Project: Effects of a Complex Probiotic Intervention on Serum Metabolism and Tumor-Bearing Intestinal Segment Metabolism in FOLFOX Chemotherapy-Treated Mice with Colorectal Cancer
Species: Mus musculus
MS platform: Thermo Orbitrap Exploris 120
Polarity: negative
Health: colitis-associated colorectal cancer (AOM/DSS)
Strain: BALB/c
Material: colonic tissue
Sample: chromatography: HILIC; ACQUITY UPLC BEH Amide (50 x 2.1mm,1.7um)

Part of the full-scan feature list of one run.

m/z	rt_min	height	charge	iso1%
642.910	3.43	1.6e5	-	-
100.985	3.43	1.6e5	-	-
368.975	3.44	1.2e6	1	10
516.950	3.44	9.6e5	1	14
622.914	3.44	5.4e5	-	-
434.947	3.44	5.0e5	-	-
239.076	3.44	4.5e5	-	-
352.944	3.44	3.6e5	-	-
536.946	3.44	3.6e5	-	-
548.927	3.44	2.6e5	-	-
589.928	3.44	2.5e5	-	-
495.944	3.44	2.4e5	-	-
227.066	3.44	2.3e5	-	-
540.911	3.44	2.2e5	-	-
728.878	3.44	2.0e5	-	-
202.082	3.44	1.9e5	-	-
744.909	3.44	1.8e5	-	-
646.875	3.44	1.8e5	-	-
249.996	3.44	1.7e5	-	-
662.907	3.44	1.6e5	-	-
634.894	3.44	1.5e5	-	-
156.027	3.45	1.5e6	-	-
232.093	3.45	3.2e5	-	-
528.930	3.45	2.9e5	-	-
238.030	3.45	2.7e5	-	-
402.035	3.45	2.5e5	-	-
320.033	3.45	2.5e5	-	-
556.942	3.45	2.4e5	-	-
241.093	3.45	2.3e5	-	-
114.017	3.45	1.7e5	-	-
225.098	3.45	1.7e5	-	-
483.964	3.46	2.2e5	-	-
135.970	3.46	2.0e5	-	-
573.954	3.46	1.7e5	-	-
606.939	3.46	1.6e5	-	-
243.123	3.48	1.7e6	1	13
161.056	3.48	7.6e5	-	-
101.980	3.48	4.5e5	-	-
344.957	3.48	2.8e5	-	-
246.033	3.48	1.7e5	-	-
194.905	3.48	1.7e5	-	-
548.955	3.49	2.1e5	-	-
472.002	3.49	1.5e5	-	-
105.037	3.50	7.3e5	-	-
146.017	3.50	3.6e5	-	-
248.998	3.50	2.6e5	-	-
164.038	3.50	2.1e5	-	-
166.996	3.50	1.8e5	-	-
630.958	3.50	1.8e5	-	-
331.001	3.50	1.7e5	-	-
204.033	3.51	7.4e5	-	-
218.077	3.51	3.6e5	-	-
262.056	3.51	3.5e5	-	-
126.056	3.51	2.1e5	-	-
466.952	3.51	1.9e5	-	-
236.004	3.52	2.9e5	-	-
390.100	3.53	1.0e6	1	15
472.103	3.53	3.9e5	-	-
743.042	3.53	2.0e5	-	-
261.054	3.53	1.9e5	-	-
554.107	3.53	1.9e5	-	-
156.004	3.53	1.6e5	-	-
473.072	3.54	9.6e5	1	15
413.051	3.54	9.5e5	1	12
495.054	3.54	5.5e5	1	17
555.075	3.54	4.8e5	-	-
202.082	3.54	4.4e5	-	-
371.041	3.54	4.0e5	-	-
289.038	3.54	3.9e5	-	-
123.902	3.54	3.8e5	-	-
579.037	3.54	3.6e5	-	-
581.102	3.54	3.2e5	-	-
661.039	3.54	3.2e5	-	-
497.034	3.54	3.0e5	-	-
577.057	3.54	2.8e5	-	-
286.101	3.54	2.4e5	-	-
637.078	3.54	2.3e5	-	-
665.084	3.54	2.1e5	-	-
571.129	3.54	2.0e5	-	-
747.087	3.54	1.9e5	-	-
519.016	3.54	1.9e5	-	-
429.025	3.54	1.8e5	-	-
601.018	3.54	1.6e5	-	-
337.088	3.54	1.5e5	-	-
249.046	3.55	1.7e6	1	8
167.043	3.55	1.6e6	1	5
391.069	3.55	1.3e6	1	14
309.067	3.55	1.3e6	1	9
331.049	3.55	9.2e5	1	11
127.051	3.55	8.9e5	-	-
395.114	3.55	8.6e5	-	-
477.117	3.55	7.7e5	1	17
559.120	3.55	5.6e5	-	-
499.099	3.55	4.4e5	-	-
417.096	3.55	3.6e5	-	-
528.203	3.55	3.6e5	1	23
335.093	3.55	3.4e5	-	-
172.061	3.55	3.3e5	-	-
641.123	3.55	2.7e5	-	-
319.077	3.55	2.3e5	-	-
